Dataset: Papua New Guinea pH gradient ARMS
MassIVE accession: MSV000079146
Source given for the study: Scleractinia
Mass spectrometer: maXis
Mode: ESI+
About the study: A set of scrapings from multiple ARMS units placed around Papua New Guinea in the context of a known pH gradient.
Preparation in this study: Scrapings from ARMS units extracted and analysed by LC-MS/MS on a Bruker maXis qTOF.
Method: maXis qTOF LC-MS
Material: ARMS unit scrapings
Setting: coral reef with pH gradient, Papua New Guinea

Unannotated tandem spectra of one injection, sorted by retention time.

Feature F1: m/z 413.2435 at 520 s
(91.0603,15)
(107.0844,10)
(118.0741,15)
(123.0428,11)
(123.1179,15)
(135.1135,11)
(138.0276,13)
(139.0362,100)
(140.0410,10)
(150.1316,9)
(153.0524,15)
(181.0541,12)
(187.0486,11)
(189.1256,11)
(197.0733,10)
(223.0555,15)
(231.0621,9)
(279.1496,13)
(286.3275,10)
(305.1905,9)
(323.2188,11)
(325.2256,12)
(336.3372,9)
(344.2856,9)
(371.1679,13)
(394.2053,14)
(410.4844,10)
(411.3268,9)

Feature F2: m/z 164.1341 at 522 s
(107.0695,9)
(108.0794,9)
(117.0535,7)
(118.0677,11)
(118.9690,8)
(120.0797,9)
(121.0883,4)
(131.0729,9)
(134.0989,39)
(135.1036,100)
(136.1087,26)
(148.1130,18)
(149.1142,31)
(149.1317,14)

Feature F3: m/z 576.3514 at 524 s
(123.0407,71)
(144.0759,90)
(159.0813,84)
(200.9552,100)
(205.1192,79)
(223.0646,81)
(223.1865,65)
(244.0204,65)
(245.1440,84)
(265.9703,71)
(276.1818,96)
(287.1804,79)
(288.9261,81)
(296.2421,74)
(297.2397,82)
(304.9018,72)
(315.1940,88)
(316.2301,69)
(320.2419,66)
(372.2617,75)
(384.2603,93)
(393.1079,74)
(395.7324,81)
(465.2661,65)
(503.3180,66)
(514.1900,66)
(573.1714,79)
(573.6956,66)

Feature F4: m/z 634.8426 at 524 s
(158.9683,15)
(186.1163,15)
(192.0629,18)
(226.9513,100)
(227.9599,19)
(257.0417,16)
(290.2509,19)
(291.1331,16)
(294.9393,18)
(341.2363,15)
(342.2173,15)
(362.9249,59)
(364.9410,21)
(389.2898,17)
(397.2303,18)
(400.2028,16)
(430.9106,37)
(461.3209,17)
(502.8627,16)
(598.3809,35)
(598.4158,27)
(598.8854,29)
(598.9162,51)
(599.4048,30)
(600.4125,22)
(603.4153,20)
(616.2868,16)
(633.2786,18)

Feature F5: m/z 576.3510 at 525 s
(123.0847,60)
(166.0896,72)
(168.9332,78)
(173.0763,77)
(188.0981,71)
(200.9504,85)
(253.1349,62)
(265.9621,52)
(286.8867,52)
(293.1431,57)
(301.2052,51)
(307.1823,51)
(337.1771,57)
(340.1950,65)
(364.1653,57)
(371.2329,73)
(374.2838,54)
(377.1499,89)
(378.9067,54)
(427.0254,53)
(439.7485,72)
(467.2036,71)
(490.3512,73)
(532.1098,61)
(544.7985,62)
(562.9678,53)
(573.9857,54)
(574.5348,100)

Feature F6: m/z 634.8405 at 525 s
(145.0999,20)
(226.9504,100)
(228.9492,18)
(246.0326,15)
(294.9379,18)
(317.1718,20)
(341.2530,18)
(342.2501,19)
(357.2673,21)
(362.2765,19)
(362.9250,34)
(363.1255,21)
(364.2033,18)
(379.2593,21)
(401.2341,18)
(409.8104,20)
(419.2025,15)
(429.2903,19)
(430.9038,44)
(433.2207,16)
(472.8861,16)
(519.3514,16)
(565.3928,20)
(568.1693,16)
(576.3244,18)
(598.8912,21)
(599.4028,20)
(631.5769,19)

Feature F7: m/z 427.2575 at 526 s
(119.0816,71)
(143.0859,45)
(158.9635,89)
(160.9034,19)
(186.0290,32)
(187.0592,39)
(191.1121,40)
(209.1314,44)
(215.1401,48)
(226.9417,14)
(231.1344,33)
(241.1558,100)
(243.1782,30)
(288.9261,45)
(311.3258,44)
(329.2465,43)
(351.2289,41)
(357.1434,36)
(372.2648,63)
(409.2583,31)
(425.2831,42)
(425.4925,30)

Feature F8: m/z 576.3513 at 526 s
(133.0853,77)
(150.1290,61)
(158.9628,77)
(173.0814,80)
(174.0777,61)
(199.0926,90)
(200.9446,60)
(216.9181,79)
(252.0340,77)
(252.8656,64)
(273.1797,96)
(274.1476,79)
(279.8879,79)
(291.1868,100)
(333.9395,86)
(340.1948,100)
(415.4009,71)
(423.2090,81)
(435.2026,64)
(438.2262,77)
(439.2761,81)
(441.2017,69)
(466.0682,69)
(495.3610,83)
(502.7411,63)
(521.1485,60)
(534.2370,61)
(540.8445,100)

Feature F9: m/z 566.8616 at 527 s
(89.0940,19)
(121.1055,17)
(128.0620,13)
(144.9368,15)
(158.9609,29)
(165.0932,15)
(171.1180,15)
(173.1350,14)
(184.1230,15)
(209.1401,14)
(215.1518,15)
(222.1377,13)
(226.9501,100)
(281.1980,14)
(283.1671,13)
(295.2079,14)
(319.2413,21)
(338.2008,13)
(362.9328,17)
(391.2587,18)
(397.2493,14)
(407.2759,14)
(458.2900,15)
(532.3478,17)
(532.8441,19)
(533.3772,13)
(564.5267,13)
(565.3143,17)

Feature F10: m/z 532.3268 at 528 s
(90.9748,71)
(146.0916,65)
(155.0966,99)
(156.9795,59)
(175.0955,66)
(178.1211,59)
(188.1033,62)
(197.2353,72)
(262.9328,58)
(317.2426,56)
(329.2394,57)
(330.9207,81)
(365.2865,58)
(394.2999,82)
(396.3219,72)
(397.9361,81)
(402.2552,51)
(411.2863,59)
(430.9082,51)
(444.3637,56)
(462.2654,77)
(465.2053,58)
(492.3318,90)
(504.2289,80)
(529.2306,100)
(529.3634,56)
(530.2245,57)
(530.5228,52)

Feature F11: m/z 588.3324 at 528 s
(107.9634,20)
(141.0718,16)
(175.1482,21)
(226.1363,16)
(226.9495,19)
(268.9890,17)
(272.9300,28)
(289.1530,20)
(299.0950,23)
(311.1961,17)
(314.2509,18)
(320.2201,18)
(330.2947,20)
(343.1194,26)
(401.2340,16)
(478.8685,20)
(493.2596,18)
(505.3625,18)
(520.2179,16)
(553.7412,24)
(554.2846,19)
(554.3614,100)
(554.4016,38)
(554.8188,17)
(554.8727,92)
(555.3795,17)
(559.1117,18)
(585.3944,20)

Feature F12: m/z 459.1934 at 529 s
(71.9124,11)
(96.9946,12)
(112.0163,24)
(113.0211,38)
(153.0544,11)
(168.0727,9)
(195.0991,12)
(209.1138,100)
(210.1142,31)
(215.0377,10)
(224.1390,31)
(224.1726,13)
(225.0917,54)
(225.1392,11)
(226.0954,27)
(227.0885,11)
(227.1264,17)
(234.9691,24)
(236.9844,14)
(243.1015,10)
(251.1435,11)
(287.0648,11)
(288.0840,10)
(347.0945,40)
(348.0899,11)
(349.0964,21)
(388.3387,11)
(457.3142,10)

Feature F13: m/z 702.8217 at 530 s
(158.9577,27)
(181.0892,13)
(184.0768,15)
(226.9516,100)
(227.0106,18)
(230.1700,18)
(235.1269,13)
(280.8940,17)
(288.9291,15)
(292.0939,13)
(301.2115,15)
(309.1975,15)
(321.7205,15)
(323.0426,17)
(325.2678,14)
(345.8855,15)
(362.9249,20)
(367.3221,14)
(395.1730,13)
(400.8984,19)
(412.2021,13)
(423.2575,14)
(501.8573,19)
(507.9032,20)
(572.8411,13)
(621.5378,14)
(670.9471,16)
(700.4891,15)

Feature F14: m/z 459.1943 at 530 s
(111.0052,6)
(112.0126,10)
(113.0199,22)
(135.1154,5)
(167.0635,6)
(168.0737,9)
(178.0832,7)
(179.1006,6)
(195.0970,10)
(209.1132,100)
(210.1156,11)
(224.1373,58)
(225.0907,15)
(225.1431,6)
(227.1216,8)
(234.9729,6)
(236.9702,6)
(243.1091,5)
(245.2331,7)
(256.1241,6)
(258.0635,10)
(259.0731,5)
(287.0676,8)
(331.2490,5)
(347.0948,21)
(348.0982,15)
(362.1841,6)
(457.3338,7)

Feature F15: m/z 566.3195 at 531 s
(113.0675,10)
(145.0969,7)
(158.9638,40)
(159.1181,8)
(160.9080,7)
(226.9500,60)
(227.9557,7)
(228.9724,9)
(232.9223,10)
(239.1258,10)
(257.1903,8)
(263.1287,7)
(279.2448,8)
(291.2708,8)
(324.1554,7)
(361.1811,8)
(362.9458,7)
(452.2755,8)
(504.3607,7)
(507.2969,10)
(532.3567,100)
(532.5668,10)
(532.8539,37)
(533.3246,7)
(533.3557,8)
(533.8489,12)
(547.3604,11)
(563.3622,8)

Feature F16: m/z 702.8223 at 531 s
(132.1018,19)
(150.1407,20)
(191.1390,17)
(211.1965,21)
(226.9514,100)
(227.9464,15)
(284.9136,20)
(357.1417,17)
(362.9195,28)
(363.9326,21)
(367.3103,16)
(390.2346,30)
(411.1555,22)
(430.9089,64)
(430.9644,16)
(431.9182,14)
(432.2750,15)
(433.6913,15)
(480.0258,17)
(493.2400,17)
(563.2867,16)
(566.8697,22)
(566.9058,23)
(575.3793,21)
(622.4747,15)
(633.4563,19)
(699.4215,14)
(700.4773,19)

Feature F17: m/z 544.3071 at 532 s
(199.0220,9)
(202.9664,7)
(206.0886,9)
(262.2356,9)
(268.9329,8)
(306.2404,9)
(332.1810,10)
(340.2015,10)
(351.0791,8)
(360.0441,11)
(374.3059,9)
(388.8604,11)
(407.2872,13)
(409.2576,7)
(468.9807,8)
(479.2419,10)
(479.2768,9)
(482.3009,9)
(502.2005,11)
(509.3617,9)
(509.8109,10)
(510.2326,12)
(510.3412,100)
(510.8488,75)
(511.3503,37)
(511.8593,18)
(529.7331,7)
(542.5113,12)

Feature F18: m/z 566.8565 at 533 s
(109.0972,17)
(145.0947,18)
(158.9657,56)
(223.1083,12)
(226.8936,16)
(226.9505,100)
(227.1754,18)
(227.9590,21)
(258.1458,13)
(277.1639,14)
(278.8995,15)
(283.1163,18)
(319.2087,16)
(320.1552,12)
(405.3055,16)
(415.2866,16)
(426.8228,14)
(429.3387,14)
(431.9034,12)
(433.3853,19)
(441.2051,15)
(474.4441,13)
(532.3610,18)
(532.8539,33)
(533.3724,17)
(533.8452,17)
(564.3523,17)
(564.6385,12)

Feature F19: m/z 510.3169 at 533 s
(159.9653,49)
(179.1100,46)
(209.0734,47)
(226.9527,100)
(282.2796,49)
(301.2941,60)
(307.9597,63)
(308.1553,64)
(357.2097,44)
(358.0189,50)
(359.1533,49)
(359.9971,52)
(374.7370,61)
(384.2469,59)
(396.1583,55)
(436.2942,57)
(439.3633,49)
(447.8091,50)
(472.1146,73)
(488.0827,58)
(504.6070,45)
(507.2918,80)
(507.4308,61)
(507.8264,80)
(508.3227,58)
(508.3514,53)
(508.5936,57)
(508.7821,46)

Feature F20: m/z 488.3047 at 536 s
(107.9739,39)
(123.0385,51)
(139.1406,37)
(150.1292,45)
(159.1214,51)
(188.1554,58)
(216.9220,50)
(218.9227,62)
(226.9502,51)
(235.1063,51)
(267.1093,50)
(341.2314,79)
(355.1530,47)
(359.2378,45)
(377.1078,51)
(419.3048,41)
(427.1526,100)
(427.1795,37)
(427.2974,44)
(429.2066,54)
(430.1613,54)
(438.1979,59)
(447.3205,46)
(448.2744,47)
(463.3106,49)
(468.3663,44)
(485.3144,62)
(486.3540,45)

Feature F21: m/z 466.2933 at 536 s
(139.0395,13)
(196.0885,14)
(200.9816,14)
(226.9519,14)
(229.1543,18)
(235.1582,15)
(235.9432,14)
(289.1567,15)
(317.0914,13)
(329.2448,100)
(330.2437,50)
(331.2652,21)
(339.1097,12)
(341.2056,12)
(371.1451,15)
(385.2440,18)
(397.3373,12)
(399.2444,12)
(417.2453,13)
(425.3373,26)
(427.2686,16)
(428.1340,16)
(429.2075,55)
(463.2668,21)
(463.3170,21)
(463.8891,13)
(464.3143,15)
(464.3802,15)

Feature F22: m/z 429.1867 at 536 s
(90.9768,9)
(101.0573,10)
(103.9526,7)
(109.1028,7)
(139.0397,5)
(158.9644,25)
(189.0190,8)
(201.1623,7)
(204.9599,26)
(205.9666,6)
(206.9552,7)
(223.1091,8)
(226.9538,11)
(257.1916,5)
(260.0721,6)
(315.1198,4)
(317.0845,100)
(318.0883,13)
(319.0816,18)
(319.8396,6)
(320.0759,7)
(327.3900,5)
(329.2326,5)
(330.2481,6)
(386.1899,6)
(392.2836,6)
(424.7834,5)
(427.2686,6)

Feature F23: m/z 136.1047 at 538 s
(91.0527,13)
(93.0691,12)
(94.0668,34)
(105.0532,10)
(106.0649,56)
(107.0637,6)
(108.0751,12)
(118.0701,15)
(119.0731,9)
(120.0820,69)
(121.0875,100)
(122.0893,29)
(122.1218,4)
(131.9583,5)
(134.0927,37)

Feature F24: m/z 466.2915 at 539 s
(129.9883,39)
(137.0610,45)
(158.9628,74)
(161.0901,40)
(221.0058,51)
(226.9537,46)
(247.2010,31)
(294.9375,29)
(310.9112,27)
(317.0790,34)
(329.2360,82)
(330.2507,36)
(331.2678,31)
(362.9352,45)
(395.3088,63)
(396.3149,27)
(397.7369,25)
(401.3689,28)
(404.1807,25)
(405.3418,34)
(422.2878,42)
(429.2108,100)
(448.3826,36)
(463.1807,31)
(463.3516,26)
(464.2520,37)
(464.3121,39)
(464.3622,37)

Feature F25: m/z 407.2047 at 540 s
(106.9606,12)
(108.9763,11)
(110.9782,12)
(121.0988,10)
(134.0235,5)
(136.9715,100)
(138.9688,10)
(141.0458,11)
(164.0845,10)
(164.9687,21)
(165.9661,12)
(172.9921,6)
(175.0425,14)
(185.0062,8)
(187.0073,11)
(214.9648,8)
(238.9386,6)
(260.1323,7)
(281.1676,12)
(327.2881,7)
(333.2594,6)
(341.2229,6)
(349.1987,10)
(366.4088,8)
(403.2969,7)
(404.2927,9)
(405.2096,9)
(405.2817,8)

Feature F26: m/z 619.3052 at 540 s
(117.0701,13)
(123.0754,13)
(130.0716,13)
(150.1236,11)
(154.1690,13)
(168.0903,12)
(196.0847,12)
(214.0870,12)
(216.9824,13)
(277.1801,15)
(287.1486,12)
(293.1458,60)
(293.1964,13)
(294.1619,28)
(301.1418,13)
(327.1894,21)
(327.2443,13)
(328.1885,12)
(334.2513,12)
(336.1059,15)
(336.9368,11)
(349.1734,100)
(350.1791,32)
(351.2129,13)
(363.2227,18)
(551.0262,12)
(555.4123,13)
(580.1219,12)

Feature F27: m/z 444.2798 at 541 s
(174.9369,65)
(217.1965,51)
(226.9442,67)
(238.9043,67)
(240.9017,61)
(243.0099,65)
(273.2710,47)
(290.8702,52)
(328.1450,57)
(330.2573,66)
(341.1194,53)
(373.3280,89)
(375.2724,48)
(378.2508,35)
(379.3392,44)
(413.3052,63)
(440.9579,37)
(441.3174,61)
(442.2335,29)
(442.3426,100)
(442.4595,61)

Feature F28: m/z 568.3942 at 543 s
(105.0696,22)
(119.0855,55)
(133.1007,38)
(135.1177,23)
(137.0972,22)
(145.1013,49)
(146.1047,21)
(147.1149,45)
(157.1008,30)
(158.1083,28)
(158.9631,69)
(159.1178,44)
(171.1166,24)
(173.1313,21)
(175.1491,45)
(183.1137,28)
(185.1290,31)
(187.1465,33)
(197.1335,38)
(209.1323,33)
(211.1483,21)
(223.1438,22)
(226.9503,100)
(237.1599,21)
(323.2415,20)
(338.2573,36)
(430.3229,22)
(476.3640,32)

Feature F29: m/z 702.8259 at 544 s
(128.1162,11)
(135.1227,11)
(155.0084,11)
(158.9659,33)
(208.1398,16)
(226.9506,100)
(227.9505,12)
(228.9643,17)
(275.9995,12)
(294.9417,18)
(314.1451,11)
(356.2560,16)
(362.9194,50)
(367.2252,10)
(369.2072,17)
(371.1523,10)
(390.2125,11)
(430.8380,10)
(430.9288,15)
(530.2704,11)
(560.8401,11)
(575.1926,11)
(616.3995,12)
(635.4138,14)
(639.3931,10)
(659.4305,13)
(661.2869,12)
(700.5011,11)

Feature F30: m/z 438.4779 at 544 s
(107.0884,63)
(149.1261,63)
(186.2138,61)
(195.1029,70)
(199.0309,100)
(214.2451,82)
(251.1219,48)
(259.2604,78)
(270.3161,73)
(331.2575,64)
(351.2888,55)
(367.2556,49)
(372.1652,70)
(375.0580,63)
(411.4194,25)
(413.3917,52)
(418.4001,100)
(434.7505,34)
(436.3371,28)

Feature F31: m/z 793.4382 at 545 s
(158.9629,83)
(158.9805,100)
(171.1232,93)
(226.9473,83)
(321.0144,70)
(327.2091,97)
(333.2342,98)
(336.9355,65)
(352.9203,72)
(359.2557,67)
(381.2846,65)
(422.3249,77)
(429.2114,65)
(431.2176,78)
(491.2598,85)
(517.2775,77)
(518.2798,97)
(524.2241,72)
(543.2977,72)
(570.3433,65)
(591.3943,90)
(592.3820,70)
(627.2024,63)
(638.8641,72)
(726.5264,80)
(744.8523,72)
(757.5231,78)
(791.4847,97)

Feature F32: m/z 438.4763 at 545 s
(123.0382,89)
(125.0219,75)
(158.9554,54)
(200.9510,57)
(214.2489,70)
(242.2796,35)
(250.1984,29)
(272.9001,71)
(301.2256,52)
(305.2421,70)
(321.1463,49)
(343.1523,52)
(349.2510,76)
(361.2426,59)
(363.2805,78)
(367.2675,100)
(369.2909,94)
(397.2967,71)
(420.3232,87)
(436.8896,38)

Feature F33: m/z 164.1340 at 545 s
(104.0599,7)
(108.0812,9)
(120.0786,18)
(121.0863,11)
(134.0945,36)
(135.1043,100)
(136.1039,9)
(146.0929,20)
(147.1021,12)
(148.1109,15)
(149.1201,10)

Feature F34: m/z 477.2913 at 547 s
(107.0470,16)
(108.0500,15)
(125.0604,22)
(135.0484,16)
(141.0741,14)
(149.1355,15)
(153.0536,100)
(154.0581,14)
(159.1108,13)
(171.0658,40)
(172.0771,16)
(189.0786,13)
(222.1196,13)
(229.0993,15)
(244.0724,14)
(250.1572,17)
(253.0805,13)
(291.2271,12)
(305.1757,17)
(320.0663,17)
(325.1493,12)
(365.1902,32)
(408.2558,12)
(417.2941,16)
(419.4500,14)
(431.2791,17)
(461.2978,15)
(475.3273,21)

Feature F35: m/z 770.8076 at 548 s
(129.9833,21)
(137.0610,16)
(147.1154,20)
(158.9653,21)
(184.0633,21)
(200.9443,19)
(226.9086,24)
(226.9511,73)
(296.9539,24)
(307.2186,17)
(361.3293,25)
(362.4082,18)
(362.9224,100)
(363.9366,20)
(381.1909,17)
(386.3411,25)
(393.3030,19)
(399.2543,18)
(410.3172,16)
(428.8853,18)
(430.3125,19)
(430.9131,45)
(431.3122,33)
(432.3419,24)
(469.3299,17)
(474.4312,20)
(477.8315,17)
(609.4805,17)

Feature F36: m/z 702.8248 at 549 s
(124.0470,10)
(149.1310,11)
(158.9668,27)
(215.1140,10)
(226.9513,100)
(226.9827,14)
(269.8645,12)
(287.1931,10)
(292.2850,10)
(294.9370,28)
(298.1699,11)
(310.1718,10)
(311.1442,10)
(362.9289,38)
(364.3628,11)
(381.2722,15)
(393.2866,21)
(414.2662,11)
(422.9350,13)
(430.9702,10)
(431.1892,12)
(479.2169,10)
(494.0600,15)
(501.3280,11)
(567.9320,13)
(666.4352,10)
(670.4486,12)
(687.3582,10)

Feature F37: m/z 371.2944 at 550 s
(101.0603,71)
(102.0654,22)
(111.0444,100)
(129.0549,72)
(129.0826,22)
(130.0567,18)
(147.0605,19)
(224.0529,17)
(245.0884,15)
(283.2653,10)
(286.1499,17)
(324.3191,24)
(325.3305,16)
(326.2349,5)
(369.4263,38)

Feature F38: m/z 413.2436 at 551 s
(90.9789,15)
(146.0945,17)
(150.1244,15)
(171.0044,30)
(171.1161,5)
(171.1864,8)
(172.0102,13)
(189.0159,100)
(190.0194,7)
(191.1651,10)
(192.0604,5)
(221.2377,12)
(263.0821,8)
(267.1136,8)
(272.0963,16)
(301.1410,85)
(302.1325,11)
(302.2916,5)
(304.1040,8)
(311.1935,14)
(411.2956,10)

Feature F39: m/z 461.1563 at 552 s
(113.9769,15)
(114.9816,15)
(128.9559,18)
(150.1295,13)
(169.0397,17)
(200.9453,15)
(225.0882,14)
(236.9313,81)
(238.9336,17)
(247.1459,14)
(259.0796,37)
(260.0758,16)
(279.1736,14)
(281.1823,23)
(323.1480,12)
(349.0584,100)
(350.0612,27)
(351.0572,47)
(391.2827,17)
(393.2028,12)
(393.2984,25)
(394.3002,17)
(395.6578,16)
(396.3206,17)
(397.2349,13)
(423.2883,15)
(443.3002,13)
(459.3446,14)

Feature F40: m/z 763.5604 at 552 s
(226.9473,9)
(232.8875,5)
(265.9629,6)
(284.9257,5)
(291.0793,5)
(320.1961,5)
(324.7922,6)
(362.9256,6)
(371.1765,5)
(375.0476,4)
(379.9196,5)
(391.2802,62)
(392.2856,17)
(392.9074,5)
(393.2985,100)
(394.3003,31)
(395.2972,5)
(396.3050,5)
(399.1968,5)
(411.2673,5)
(413.2675,6)
(414.2675,6)
(420.9046,6)
(430.9054,5)
(467.1103,5)
(473.0216,5)
(546.8615,6)
(692.8497,4)

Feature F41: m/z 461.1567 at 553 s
(125.0977,16)
(135.0487,16)
(167.0399,18)
(181.1190,13)
(186.9940,18)
(200.9419,16)
(225.0912,21)
(226.9503,17)
(236.9324,45)
(238.9284,13)
(259.0810,12)
(261.0773,15)
(270.2112,21)
(279.1528,20)
(281.1781,26)
(322.2961,17)
(328.7593,14)
(349.0560,100)
(350.0515,17)
(351.0542,20)
(363.2771,14)
(391.2783,20)
(393.2145,19)
(393.2898,20)
(444.4099,13)
(446.2704,16)
(459.2408,13)
(459.3048,12)

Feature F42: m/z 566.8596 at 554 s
(125.1021,12)
(141.8484,9)
(145.1020,9)
(147.1158,9)
(151.1095,10)
(151.1452,10)
(156.0931,9)
(158.9641,41)
(173.0736,10)
(175.1139,9)
(175.1467,18)
(187.1509,16)
(195.1251,10)
(196.1189,9)
(199.1453,12)
(201.1315,9)
(209.1293,9)
(223.1564,9)
(226.9510,100)
(227.9527,11)
(228.1519,11)
(233.1450,9)
(245.1967,10)
(255.1845,9)
(256.0531,9)
(429.2779,9)
(529.3726,9)
(565.3333,13)

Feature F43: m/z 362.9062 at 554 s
(104.9676,20)
(109.0997,28)
(110.9702,32)
(121.0970,39)
(158.9631,100)
(159.0526,8)
(168.1067,29)
(223.1449,25)
(226.9501,45)
(229.0851,31)
(240.0512,30)
(281.8597,25)
(301.1676,26)
(319.1922,19)
(332.2259,25)
(360.2495,21)
(361.2474,24)

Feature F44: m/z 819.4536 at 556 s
(194.1315,43)
(226.9513,53)
(242.9522,47)
(243.9397,44)
(284.1062,43)
(336.9291,71)
(362.9440,48)
(393.3132,53)
(399.1405,46)
(425.2882,60)
(429.3045,74)
(446.3300,50)
(480.2900,59)
(481.2479,52)
(493.0173,43)
(494.5652,46)
(495.2824,53)
(502.8717,55)
(505.2309,45)
(517.2735,100)
(540.9125,53)
(550.3380,51)
(610.6478,48)
(749.5187,47)
(750.5222,44)
(787.0463,43)
(809.9285,51)
(815.6306,50)

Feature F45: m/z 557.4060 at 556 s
(95.0902,38)
(109.1016,97)
(129.9883,39)
(158.9608,53)
(167.0838,38)
(171.1080,47)
(200.9493,100)
(202.9530,46)
(216.9181,65)
(226.9618,47)
(270.1690,38)
(271.2857,45)
(277.1418,61)
(282.9835,45)
(287.1265,40)
(291.3064,43)
(298.2769,40)
(299.1609,38)
(354.2161,40)
(355.2506,44)
(379.2792,40)
(384.4633,41)
(451.8337,49)
(467.9789,40)
(480.3380,43)
(554.8713,71)
(555.3888,39)
(555.4423,38)

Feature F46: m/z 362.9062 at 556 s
(90.9774,20)
(104.9717,14)
(133.9871,9)
(135.0003,12)
(157.0995,10)
(158.9647,100)
(178.1453,15)
(226.9477,9)
(230.0651,11)
(248.2480,12)
(342.2432,11)
(361.2549,12)

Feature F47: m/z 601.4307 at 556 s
(122.0977,47)
(133.0994,53)
(147.1208,41)
(157.1045,41)
(174.0623,41)
(190.9200,48)
(199.1127,48)
(200.9539,44)
(218.0608,50)
(226.9491,74)
(227.1313,49)
(240.1810,52)
(242.8964,51)
(288.1830,49)
(294.9727,42)
(348.9731,41)
(352.1403,46)
(376.3122,43)
(383.2662,50)
(404.9231,45)
(420.2999,43)
(464.3780,48)
(509.3008,42)
(519.2886,55)
(545.3383,100)
(598.4149,51)
(598.5561,42)
(599.4261,61)

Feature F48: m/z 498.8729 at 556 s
(90.9750,10)
(111.1191,14)
(158.9639,100)
(159.9736,11)
(160.9821,10)
(164.0748,18)
(226.9491,39)
(227.9583,19)
(230.9283,28)
(259.1198,14)
(288.1931,18)
(295.0172,15)
(298.9097,10)
(333.2460,10)
(340.1772,10)
(340.2359,14)
(350.2755,18)
(369.9041,10)
(373.2800,12)
(381.2818,15)
(420.3774,12)
(423.1771,11)
(441.2863,12)
(455.3432,10)
(479.2307,11)
(496.3415,12)
(496.4967,12)
(496.5659,18)

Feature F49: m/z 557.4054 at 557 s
(132.9870,51)
(140.1615,49)
(158.9638,83)
(167.9366,55)
(200.9514,100)
(214.0941,74)
(216.9243,50)
(218.9234,35)
(226.9492,49)
(236.2493,38)
(249.1521,52)
(275.1248,39)
(299.2369,48)
(313.2752,35)
(324.1969,45)
(333.1954,41)
(353.2432,43)
(403.2827,47)
(447.2432,37)
(486.3546,45)
(486.7980,54)
(488.3712,51)
(490.3876,38)
(525.3616,43)
(554.3563,38)
(554.4031,40)
(554.8624,57)
(555.3558,40)

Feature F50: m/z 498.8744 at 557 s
(90.9780,33)
(129.9862,12)
(158.1540,15)
(158.9653,62)
(183.8428,9)
(200.9593,11)
(226.9505,100)
(227.9571,15)
(228.9558,15)
(232.9207,22)
(294.2044,15)
(307.1377,5)
(363.2439,14)
(390.1663,10)
(394.3128,13)
(439.2781,10)
(442.2488,13)
(444.2013,8)
(455.2720,11)
(457.3163,11)
(459.0203,6)
(459.2889,7)
(470.3718,8)
(478.5039,11)
(496.3242,17)
(496.8387,14)
(497.2646,10)
(497.3224,10)

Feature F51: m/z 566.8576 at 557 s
(95.0825,10)
(119.0844,16)
(133.1018,17)
(145.0997,35)
(151.0012,11)
(158.9634,51)
(159.1154,10)
(160.1223,9)
(161.0974,12)
(171.1185,14)
(173.1323,14)
(175.1501,13)
(178.1295,13)
(187.1507,14)
(193.1566,10)
(201.1653,15)
(204.1656,10)
(212.1480,10)
(226.9527,100)
(248.1699,15)
(259.1938,10)
(297.2092,12)
(311.1793,10)
(323.2427,16)
(338.2612,38)
(458.3383,10)
(547.3732,10)
(563.3504,10)
